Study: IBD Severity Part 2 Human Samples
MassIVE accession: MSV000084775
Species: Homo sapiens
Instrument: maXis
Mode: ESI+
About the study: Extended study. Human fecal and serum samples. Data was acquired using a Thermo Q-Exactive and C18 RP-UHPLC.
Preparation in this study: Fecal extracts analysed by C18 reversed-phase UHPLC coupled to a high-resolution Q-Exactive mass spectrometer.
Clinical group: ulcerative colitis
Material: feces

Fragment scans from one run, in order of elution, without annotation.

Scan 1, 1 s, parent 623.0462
strong (>30%): 540.0056 477.9885 558.0157
medium (5-30%): 475.9934 393.9706 455.9879 413.9780 541.0138 415.9738 331.9546 351.9592 353.9569 457.9857
weak (<5%): 289.9439 395.9697

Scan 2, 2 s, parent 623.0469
strong (>30%): 540.0062 558.0162 477.9884
medium (5-30%): 393.9697 475.9933 455.9867 415.9733 413.9753 541.0078 331.9529 457.9819 351.9611
weak (<5%): 289.9422 395.9684

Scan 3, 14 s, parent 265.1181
strong (>30%): 122.0712 144.0477
medium (5-30%): 81.0450 123.0737 113.0293 126.0370

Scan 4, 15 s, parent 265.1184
strong (>30%): 122.0715 144.0480
medium (5-30%): 81.0450 113.0296 123.0745 126.0373

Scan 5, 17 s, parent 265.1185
strong (>30%): 122.0716 144.0480
medium (5-30%): 81.0450 113.0296 123.0737 126.0373

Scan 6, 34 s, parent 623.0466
strong (>30%): 540.0057
medium (5-30%): 477.9905 558.0148 393.9729 475.9951 455.9894 415.9727 541.0120 413.9774 331.9548
weak (<5%): 457.9833 351.9582

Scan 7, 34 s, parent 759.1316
strong (>30%): 622.0289 121.0656
medium (5-30%): 138.0920 623.0340
weak (<5%): 739.9710 140.0696

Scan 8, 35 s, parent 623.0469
strong (>30%): 540.0068 477.9911 558.0171
medium (5-30%): 455.9872 475.9939 393.9722 541.0070 413.9778 415.9726 331.9544 351.9579 457.9838
weak (<5%): 478.9870

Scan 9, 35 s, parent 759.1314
strong (>30%): 622.0280 121.0645
medium (5-30%): 138.0919 623.0306

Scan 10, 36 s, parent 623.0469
strong (>30%): 540.0060 477.9892
medium (5-30%): 558.0174 475.9946 393.9712 455.9886 413.9777 541.0098 415.9735 331.9534 351.9613 478.9884 289.9430

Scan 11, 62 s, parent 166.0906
strong (>30%): 103.0541
medium (5-30%): 120.0808 91.0538 77.0385 84.9601 79.0545 105.0444
weak (<5%): 118.0660

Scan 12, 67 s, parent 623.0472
strong (>30%): 540.0078 477.9906 558.0167
medium (5-30%): 475.9934 393.9701 455.9884 413.9788 541.0074 415.9699 331.9553 289.9439 351.9591
weak (<5%): 457.9825 269.9358 391.9737

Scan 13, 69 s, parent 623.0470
strong (>30%): 540.0069 477.9885
medium (5-30%): 558.0161 475.9935 455.9875 413.9767 393.9706 331.9550 541.0067 415.9739
weak (<5%): 457.9826

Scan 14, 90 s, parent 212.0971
strong (>30%): 120.0809 148.0760 176.0707
medium (5-30%): 133.0523 91.0543 103.0545 105.0570 120.0452 135.0317 84.9594 130.0651 80.0482 104.0488 77.0389 134.0231 132.0449 108.0463 152.0351 158.0587 92.0508 79.0423 118.0644 132.0798 106.0297 92.0268 93.0712 121.0830 149.0797 95.0496
weak (<5%): 105.0308 117.0588 194.0826 94.0670

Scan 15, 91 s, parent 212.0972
strong (>30%): 120.0808 148.0757 176.0709
medium (5-30%): 91.0546 103.0549 105.0570 133.0517 120.0447 92.0496 135.0312 104.0499 84.9602 77.0393 93.0704 132.0818 118.0652 79.0440 92.0256 132.0448 108.0442 134.0222 106.0285 65.0387 130.0652 152.0345 119.0507 107.0369 80.0490 117.0577 110.0599 158.0589 119.0385 78.0360 149.0784 136.0388 131.0508

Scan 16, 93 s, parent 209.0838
strong (>30%): 120.0810 148.0747 176.0710
medium (5-30%): 105.0564 91.0547 103.0545 93.0700 133.0535 120.0444 132.0801 135.0296 77.0412 92.0490 194.0808 78.0334 130.0663 92.0281 132.0441 104.0494 106.0289 118.0674 79.0532 107.0468 65.0398 120.0204 121.0313 119.0385 84.9606
weak (<5%): 121.0703 131.0508 110.0592 136.0383 105.0349

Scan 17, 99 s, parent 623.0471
strong (>30%): 540.0065 477.9890
medium (5-30%): 558.0161 475.9941 393.9704 455.9868 541.0100 415.9726 413.9774 331.9507 457.9859 373.9649
weak (<5%): 351.9644

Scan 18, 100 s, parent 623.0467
strong (>30%): 540.0060 477.9915
medium (5-30%): 558.0153 475.9943 393.9716 455.9873 413.9785 541.0110 415.9709 351.9609 331.9539 457.9827 478.9886
weak (<5%): 125.9908

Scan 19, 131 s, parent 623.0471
strong (>30%): 540.0060 477.9887 558.0181
medium (5-30%): 393.9696 475.9948 455.9876 415.9713 413.9762 541.0102 478.9895 353.9599 457.9875 291.9364 289.9435

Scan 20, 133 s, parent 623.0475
strong (>30%): 540.0074 477.9903 558.0167
medium (5-30%): 475.9947 455.9863 393.9745 415.9706 541.0082 413.9795 351.9630 289.9456 331.9514

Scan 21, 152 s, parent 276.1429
strong (>30%): 132.0576 103.0541 133.0568 131.0496
medium (5-30%): 157.0039 184.0531 120.0810 104.0618 113.0158 148.0756 123.0791 169.0264 91.0550 134.0546 149.0847 84.9600 115.0130 129.0101 107.0486 139.0284 154.0029 84.0826 112.9908 105.0562 81.0430 159.0004 136.0773 121.0665 167.0223 141.0088
weak (<5%): 158.9347

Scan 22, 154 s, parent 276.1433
strong (>30%): 132.0568 103.0537
medium (5-30%): 131.0489 133.0577 149.0842 157.0056 184.0522 77.0387 148.0766 123.0795 169.0289 141.0083 120.0827 113.0142 149.0618
weak (<5%): 84.9594 171.0233 108.0570 129.0102 107.0495

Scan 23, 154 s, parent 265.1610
strong (>30%): 165.1027
medium (5-30%): 123.0931 122.0714 166.1056 83.0471 84.9611 124.0627 109.0290 162.0578 135.0313 80.0498 93.0730

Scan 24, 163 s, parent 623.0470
strong (>30%): 540.0062 558.0159 477.9890
medium (5-30%): 393.9676 475.9934 455.9872 415.9727 413.9803 541.0074 331.9540 351.9588 457.9796 353.9548
weak (<5%): 478.9906 416.9602

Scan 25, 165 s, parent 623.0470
strong (>30%): 540.0057 477.9888 558.0171
medium (5-30%): 475.9958 455.9869 393.9702 413.9770 541.0062 415.9743 351.9590 331.9504 416.9590
weak (<5%): 559.0248 478.9881 289.9408

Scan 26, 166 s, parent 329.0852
strong (>30%): 293.0556 265.0608 249.0658
medium (5-30%): 311.0663 294.0585 209.0721 250.0698 237.0674 283.0700 196.0397 221.0719 266.0644

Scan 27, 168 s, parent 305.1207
strong (>30%): 134.0602 152.0705
medium (5-30%): 124.0765 135.0629

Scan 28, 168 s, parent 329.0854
strong (>30%): 293.0560 265.0614 249.0654
medium (5-30%): 311.0651 110.0730 148.0421 70.0663 86.0989 312.0667 283.0784 294.0546 250.0713 105.0385 111.0484

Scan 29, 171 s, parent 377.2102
strong (>30%): 123.0795 122.0709
medium (5-30%): 182.0638 321.1388 303.1284
weak (<5%): 303.0605 304.1274 128.0553 262.9681

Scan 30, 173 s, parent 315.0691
strong (>30%): 279.0401 235.0507 251.0454 297.0513
medium (5-30%): 195.0561 179.0622 280.0443 236.0542 223.0494 207.0556 252.0440 253.0599 298.0541 196.0389 224.0560 269.0583
weak (<5%): 281.0488 167.0608
